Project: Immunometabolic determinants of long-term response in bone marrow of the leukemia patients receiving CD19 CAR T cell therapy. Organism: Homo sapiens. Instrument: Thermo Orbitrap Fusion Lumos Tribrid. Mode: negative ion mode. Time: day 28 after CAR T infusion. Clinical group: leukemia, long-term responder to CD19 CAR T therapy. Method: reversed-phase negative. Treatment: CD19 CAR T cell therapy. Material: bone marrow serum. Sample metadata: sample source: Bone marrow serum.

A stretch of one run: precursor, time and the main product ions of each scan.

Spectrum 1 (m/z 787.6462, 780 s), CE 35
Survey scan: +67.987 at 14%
490.785 217 | 489.786 187 | 343.852 193 | 342.854 746 | 341.856 1000 | 340.858 386 | 298.864 285 | 297.866 305 | 251.861 266 | 208.869 251 | 207.871 326 | 206.873 228 | 193.926 455 | 192.928 187 | 177.861 238 | 164.879 156 | 162.884 157 | 149.936 611 | 147.920 835 | 146.923 305 | 103.931 241 | 102.933 366

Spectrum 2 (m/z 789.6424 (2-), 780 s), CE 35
493.780 226 | 492.781 554 | 491.783 798 | 490.785 544 | 489.787 216 | 344.852 148 | 343.853 536 | 342.854 1000 | 341.856 662 | 340.858 150 | 299.863 199 | 298.865 438 | 297.867 237 | 251.861 202 | 208.869 326 | 207.871 206 | 193.926 475 | 192.928 168 | 149.936 516 | 147.921 535 | 146.923 172 | 102.933 153

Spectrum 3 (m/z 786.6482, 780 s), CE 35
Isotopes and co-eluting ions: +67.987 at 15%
490.786 215 | 489.788 234 | 342.855 452 | 341.857 1000 | 340.859 451 | 298.865 189 | 297.867 293 | 251.862 280 | 208.869 190 | 207.872 320 | 206.874 355 | 205.856 150 | 193.926 382 | 192.928 203 | 177.861 231 | 162.884 215 | 149.937 478 | 147.921 688 | 146.923 356 | 118.894 132 | 103.931 178 | 102.933 362

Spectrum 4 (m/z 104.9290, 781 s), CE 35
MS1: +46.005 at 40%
102.348 439 | 87.512 512 | 77.012 481 | 66.280 412 | 55.064 467 | 51.343 490 | 50.728 490 | 44.998 1000 | 40.428 458

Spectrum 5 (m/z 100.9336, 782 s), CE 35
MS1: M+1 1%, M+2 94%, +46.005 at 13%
100.933 1000 | 83.930 648

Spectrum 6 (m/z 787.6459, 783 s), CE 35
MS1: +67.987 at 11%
491.783 173 | 490.785 174 | 343.852 276 | 342.854 863 | 341.856 728 | 340.858 163 | 298.865 350 | 297.866 227 | 279.232 155 | 251.861 223 | 224.864 144 | 208.869 301 | 207.871 229 | 205.856 124 | 193.926 517 | 177.861 206 | 164.879 141 | 149.936 727 | 147.921 1000 | 146.923 222 | 103.931 284 | 102.933 217

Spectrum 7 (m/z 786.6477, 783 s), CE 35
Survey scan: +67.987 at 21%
490.785 170 | 489.788 214 | 342.855 368 | 341.857 1000 | 340.859 390 | 298.865 200 | 297.867 314 | 279.232 146 | 251.861 281 | 208.869 137 | 207.871 306 | 206.874 283 | 205.856 164 | 193.926 353 | 192.928 155 | 177.861 281 | 162.884 193 | 149.936 574 | 147.921 850 | 146.923 317 | 103.931 213 | 102.933 369

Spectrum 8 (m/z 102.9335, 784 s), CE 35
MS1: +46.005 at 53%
102.931 1000 | 85.929 790 | 84.938 344 | 65.092 229 | 59.013 499 | 57.034 804 | 54.999 402 | 51.040 254 | 44.998 777 | 41.998 392

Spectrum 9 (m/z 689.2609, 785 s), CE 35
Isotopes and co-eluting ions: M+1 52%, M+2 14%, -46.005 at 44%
583.235 57 | 539.243 44 | 323.885 37 | 255.233 39 | 224.069 118 | 211.929 38 | 210.053 41 | 193.926 303 | 192.928 77 | 174.956 127 | 149.936 517 | 147.921 1000 | 146.923 232 | 130.939 53 | 119.926 140 | 105.947 61 | 104.929 37 | 103.931 507 | 102.933 451 | 93.947 63 | 91.931 52 | 78.959 156

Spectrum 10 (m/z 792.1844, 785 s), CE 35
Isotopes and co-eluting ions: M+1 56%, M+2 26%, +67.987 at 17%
447.926 369 | 446.927 111 | 403.935 369 | 359.945 162 | 357.930 89 | 303.232 86 | 297.152 235 | 255.918 107 | 255.232 260 | 211.928 246 | 193.926 317 | 192.928 94 | 149.936 518 | 148.918 151 | 147.921 1000 | 146.923 240 | 119.926 150 | 104.928 295 | 103.931 602 | 102.933 617 | 91.931 86 | 78.959 237

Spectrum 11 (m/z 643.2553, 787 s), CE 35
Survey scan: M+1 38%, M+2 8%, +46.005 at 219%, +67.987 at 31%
583.232 163 | 539.242 136 | 481.200 29 | 317.007 73 | 283.001 23 | 271.001 136 | 268.986 191 | 256.235 24 | 255.232 260 | 226.975 27 | 224.068 945 | 210.053 295 | 168.042 75 | 152.995 73 | 149.936 27 | 147.920 38 | 139.907 20 | 138.979 27 | 78.959 1000

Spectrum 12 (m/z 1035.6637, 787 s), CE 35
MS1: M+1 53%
540.329 257 | 480.308 978 | 255.232 1000 | 224.068 83

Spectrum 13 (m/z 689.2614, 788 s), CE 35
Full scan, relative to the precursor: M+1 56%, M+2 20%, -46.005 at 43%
583.234 72 | 539.243 45 | 268.986 35 | 255.232 33 | 224.069 111 | 210.053 47 | 193.926 284 | 192.928 108 | 168.043 37 | 149.936 492 | 148.938 44 | 147.921 1000 | 146.923 275 | 130.939 61 | 119.926 138 | 105.947 65 | 104.928 33 | 103.931 518 | 102.933 487 | 93.947 74 | 91.931 56 | 78.959 154

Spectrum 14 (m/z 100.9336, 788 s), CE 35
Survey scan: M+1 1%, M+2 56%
100.933 1000 | 83.930 613 | 57.034 20 | 41.003 13

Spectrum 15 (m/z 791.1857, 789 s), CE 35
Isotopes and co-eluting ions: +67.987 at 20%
446.928 548 | 400.922 161 | 356.932 145 | 328.937 125 | 327.232 108 | 281.247 92 | 255.918 80 | 255.232 405 | 239.853 92 | 211.928 112 | 193.926 187 | 192.928 223 | 149.936 297 | 148.938 96 | 147.920 568 | 146.923 564 | 130.939 111 | 130.928 81 | 119.926 92 | 103.931 286 | 102.933 1000 | 78.959 264

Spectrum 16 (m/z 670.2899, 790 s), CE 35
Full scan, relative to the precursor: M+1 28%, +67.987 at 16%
174.955 1000 | 146.960 487 | 118.966 39

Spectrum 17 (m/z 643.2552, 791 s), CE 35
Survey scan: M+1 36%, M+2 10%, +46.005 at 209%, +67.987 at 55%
583.235 172 | 539.244 168 | 481.201 24 | 317.008 72 | 283.002 27 | 271.002 164 | 268.986 232 | 256.236 24 | 255.233 296 | 224.069 941 | 210.053 331 | 168.043 75 | 152.995 75 | 138.980 21 | 112.985 21 | 78.959 1000

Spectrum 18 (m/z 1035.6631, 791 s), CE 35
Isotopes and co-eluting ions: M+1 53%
540.329 203 | 480.308 851 | 255.232 1000 | 224.068 85

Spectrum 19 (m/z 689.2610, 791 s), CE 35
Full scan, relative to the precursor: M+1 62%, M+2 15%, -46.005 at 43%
583.235 69 | 539.245 35 | 255.233 26 | 224.069 109 | 210.053 52 | 193.926 302 | 192.928 117 | 168.043 57 | 149.936 539 | 148.939 53 | 147.921 1000 | 146.923 312 | 130.939 68 | 119.926 142 | 105.947 63 | 104.929 44 | 103.931 515 | 102.933 533 | 93.947 68 | 91.931 57 | 86.949 28 | 78.959 198

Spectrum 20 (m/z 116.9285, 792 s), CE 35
116.928 553 | 100.925 28 | 99.925 1000 | 73.029 40

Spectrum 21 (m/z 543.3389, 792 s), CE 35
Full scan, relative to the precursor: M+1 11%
483.317 251 | 481.310 46 | 367.959 38 | 289.329 33 | 286.714 39 | 258.241 337 | 257.238 517 | 256.235 1000 | 255.232 515 | 228.224 40 | 226.073 82 | 224.069 82 | 196.245 40 | 163.085 37 | 112.985 50 | 78.959 88 | 77.044 39 | 69.037 33 | 68.920 37

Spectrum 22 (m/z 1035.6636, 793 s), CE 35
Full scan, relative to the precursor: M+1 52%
542.335 117 | 541.332 167 | 540.328 121 | 482.314 457 | 481.311 746 | 480.308 568 | 257.238 151 | 256.235 732 | 255.232 1000 | 225.071 28 | 224.068 118 | 168.042 25

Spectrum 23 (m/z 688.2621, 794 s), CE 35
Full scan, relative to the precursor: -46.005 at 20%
582.233 20 | 255.232 23 | 192.928 233 | 168.042 147 | 148.938 94 | 147.921 24 | 146.923 596 | 130.939 122 | 102.933 1000 | 86.949 49 | 78.959 284

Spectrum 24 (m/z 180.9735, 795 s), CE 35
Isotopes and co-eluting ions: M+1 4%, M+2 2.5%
180.972 23 | 136.983 416 | 92.993 1000 | 92.919 72 | 90.904 22 | 68.995 48 | 49.003 629 | 46.988 23 | 44.998 628

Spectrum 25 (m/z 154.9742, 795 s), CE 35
154.974 22 | 110.984 409 | 66.994 1000 | 44.998 193

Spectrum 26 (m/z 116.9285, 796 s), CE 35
116.928 569 | 99.925 1000 | 73.029 45

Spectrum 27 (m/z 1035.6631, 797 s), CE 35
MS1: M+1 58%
540.329 241 | 480.308 918 | 255.232 1000 | 242.079 21 | 224.068 85

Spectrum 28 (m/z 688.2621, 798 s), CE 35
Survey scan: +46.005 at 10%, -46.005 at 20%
582.232 24 | 255.232 26 | 192.928 261 | 168.042 224 | 148.938 92 | 147.921 24 | 146.923 561 | 130.939 135 | 102.933 1000 | 86.949 39 | 78.959 345

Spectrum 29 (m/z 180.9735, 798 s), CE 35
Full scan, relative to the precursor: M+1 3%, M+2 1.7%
180.973 23 | 136.983 437 | 92.993 1000 | 92.919 171 | 90.904 42 | 68.995 24 | 49.004 608 | 46.988 24 | 44.998 570

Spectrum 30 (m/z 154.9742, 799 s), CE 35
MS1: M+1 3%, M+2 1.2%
154.974 20 | 110.984 434 | 66.994 1000 | 64.978 20 | 44.998 188

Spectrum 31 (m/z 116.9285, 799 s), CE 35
116.928 626 | 99.925 1000 | 73.029 44

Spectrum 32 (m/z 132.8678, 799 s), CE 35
132.867 1000 | 115.920 248 | 100.933 228 | 99.925 94 | 87.111 32 | 66.999 63 | 51.059 36

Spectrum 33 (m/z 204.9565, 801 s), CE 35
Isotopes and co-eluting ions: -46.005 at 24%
160.967 22 | 158.950 1000 | 156.955 27 | 140.940 69 | 116.995 48 | 92.995 78 | 79.957 59 | 75.008 20 | 70.993 56 | 68.995 52 | 53.013 23 | 44.998 85

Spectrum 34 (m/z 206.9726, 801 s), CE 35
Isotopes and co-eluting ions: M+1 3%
162.982 370 | 160.947 50 | 118.992 888 | 116.995 38 | 94.993 54 | 92.995 52 | 75.003 1000 | 73.029 35 | 61.988 42 | 59.014 25 | 44.998 934

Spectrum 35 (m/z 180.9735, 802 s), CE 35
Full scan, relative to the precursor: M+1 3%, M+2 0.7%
136.983 427 | 136.909 36 | 92.993 1000 | 92.919 351 | 90.904 86 | 68.995 24 | 49.004 623 | 46.988 34 | 44.998 579

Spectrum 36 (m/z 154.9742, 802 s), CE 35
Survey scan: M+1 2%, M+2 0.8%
154.973 23 | 110.984 476 | 66.994 1000 | 64.978 21 | 44.998 193

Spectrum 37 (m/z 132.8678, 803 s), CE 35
132.867 1000 | 119.921 30 | 119.134 34 | 115.920 126 | 100.933 89 | 92.995 32 | 69.051 31 | 44.998 56 | 42.985 26

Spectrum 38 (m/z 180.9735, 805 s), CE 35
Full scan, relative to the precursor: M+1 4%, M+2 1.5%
136.983 400 | 136.909 38 | 92.993 1000 | 92.919 532 | 90.904 117 | 68.995 26 | 49.004 581 | 46.988 31 | 44.998 569

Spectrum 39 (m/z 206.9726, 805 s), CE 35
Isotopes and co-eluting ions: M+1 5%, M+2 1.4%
206.972 22 | 162.982 402 | 118.992 874 | 116.995 31 | 94.993 71 | 92.995 46 | 79.957 26 | 75.003 1000 | 73.029 38 | 68.995 27 | 61.988 63 | 59.013 25 | 44.998 995

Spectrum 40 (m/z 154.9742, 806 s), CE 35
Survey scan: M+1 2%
154.973 25 | 110.984 432 | 66.994 1000 | 64.978 22 | 44.998 189

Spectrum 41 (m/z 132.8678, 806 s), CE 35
132.867 1000 | 125.144 24 | 115.920 83 | 100.933 87 | 99.925 35 | 98.010 24 | 87.008 24 | 44.998 23

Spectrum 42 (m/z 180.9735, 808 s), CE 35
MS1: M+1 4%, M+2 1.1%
136.983 391 | 136.909 46 | 92.993 1000 | 92.919 588 | 90.904 135 | 49.004 617 | 46.988 32 | 44.998 580

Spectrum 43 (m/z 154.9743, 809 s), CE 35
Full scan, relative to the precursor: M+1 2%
110.984 423 | 66.994 1000 | 64.978 20 | 44.998 201

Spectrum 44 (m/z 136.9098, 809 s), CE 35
93.034 30 | 92.919 85 | 90.904 46 | 49.003 22 | 44.998 1000

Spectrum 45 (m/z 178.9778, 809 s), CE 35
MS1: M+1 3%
158.950 20 | 134.987 229 | 122.959 27 | 108.990 31 | 94.992 44 | 92.995 42 | 90.998 408 | 90.924 156 | 88.908 34 | 68.995 64 | 47.008 194 | 44.998 1000

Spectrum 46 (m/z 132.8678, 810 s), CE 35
132.867 1000 | 115.920 151 | 114.952 23 | 100.933 115 | 99.925 50 | 92.995 31 | 62.046 21

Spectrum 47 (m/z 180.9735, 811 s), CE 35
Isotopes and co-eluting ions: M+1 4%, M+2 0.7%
180.973 22 | 136.983 395 | 136.909 42 | 92.993 1000 | 92.919 530 | 90.904 134 | 68.995 21 | 49.003 595 | 46.988 29 | 44.998 577

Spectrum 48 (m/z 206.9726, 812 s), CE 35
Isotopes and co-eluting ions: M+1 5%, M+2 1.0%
206.972 51 | 162.982 452 | 127.870 47 | 125.873 46 | 118.992 850 | 116.995 21 | 101.940 26 | 94.993 63 | 92.995 39 | 79.957 23 | 75.003 1000 | 73.946 24 | 73.029 36 | 61.988 67 | 44.998 911

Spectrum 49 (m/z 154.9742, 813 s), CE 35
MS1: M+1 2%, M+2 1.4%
154.973 24 | 110.984 397 | 66.994 1000 | 44.998 197

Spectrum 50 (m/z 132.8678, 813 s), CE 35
132.867 1000 | 115.920 612 | 100.933 471 | 99.925 248 | 85.976 61 | 83.931 64 | 67.951 44 | 44.998 62 | 41.918 56

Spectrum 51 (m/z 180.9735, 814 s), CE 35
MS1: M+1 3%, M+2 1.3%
180.973 28 | 136.983 412 | 136.909 40 | 92.993 1000 | 92.919 521 | 90.904 114 | 68.995 24 | 49.004 593 | 46.988 26 | 44.998 623

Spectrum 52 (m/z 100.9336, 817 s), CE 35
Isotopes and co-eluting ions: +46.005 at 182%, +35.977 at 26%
100.933 1000 | 83.930 633 | 63.949 13 | 57.034 40 | 44.998 37 | 41.003 20

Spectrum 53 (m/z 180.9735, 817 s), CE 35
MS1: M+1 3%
180.973 23 | 136.983 415 | 136.909 39 | 96.988 28 | 92.993 1000 | 92.919 542 | 90.904 157 | 68.995 42 | 49.003 658 | 46.988 28 | 44.998 694

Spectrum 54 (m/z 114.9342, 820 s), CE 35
114.933 572 | 97.931 1000 | 68.995 47

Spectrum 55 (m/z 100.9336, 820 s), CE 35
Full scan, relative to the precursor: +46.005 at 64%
100.933 1000 | 83.930 715 | 57.034 31 | 41.003 18

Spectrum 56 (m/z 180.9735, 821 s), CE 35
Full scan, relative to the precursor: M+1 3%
136.983 416 | 136.909 51 | 108.990 35 | 92.993 1000 | 92.919 664 | 90.904 148 | 68.995 69 | 49.003 590 | 46.988 25 | 44.998 701

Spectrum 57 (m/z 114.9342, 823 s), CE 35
114.933 542 | 97.931 1000 | 68.995 34

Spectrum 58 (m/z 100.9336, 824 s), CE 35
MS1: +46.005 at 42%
100.933 1000 | 83.930 647 | 57.034 29 | 41.003 16

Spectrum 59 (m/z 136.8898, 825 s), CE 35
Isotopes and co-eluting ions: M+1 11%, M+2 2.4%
136.891 108 | 99.925 86 | 93.034 28 | 44.998 1000

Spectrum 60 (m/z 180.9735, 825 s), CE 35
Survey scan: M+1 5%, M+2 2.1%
180.973 35 | 136.983 347 | 136.909 40 | 108.990 31 | 92.993 1000 | 92.919 498 | 90.904 136 | 68.995 74 | 49.004 566 | 46.988 21 | 44.998 628

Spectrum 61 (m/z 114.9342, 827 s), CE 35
114.933 567 | 97.931 1000

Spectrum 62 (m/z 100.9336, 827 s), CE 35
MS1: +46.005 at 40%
100.933 1000 | 83.930 549 | 57.034 36 | 41.003 17

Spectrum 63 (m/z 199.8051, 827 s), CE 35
199.804 200 | 164.835 767 | 162.838 1000 | 143.946 29 | 142.946 55 | 115.951 95 | 114.951 159 | 110.910 40 | 109.902 62 | 99.956 41 | 99.925 236 | 98.956 79 | 97.941 26 | 96.941 38 | 93.909 36 | 44.998 25
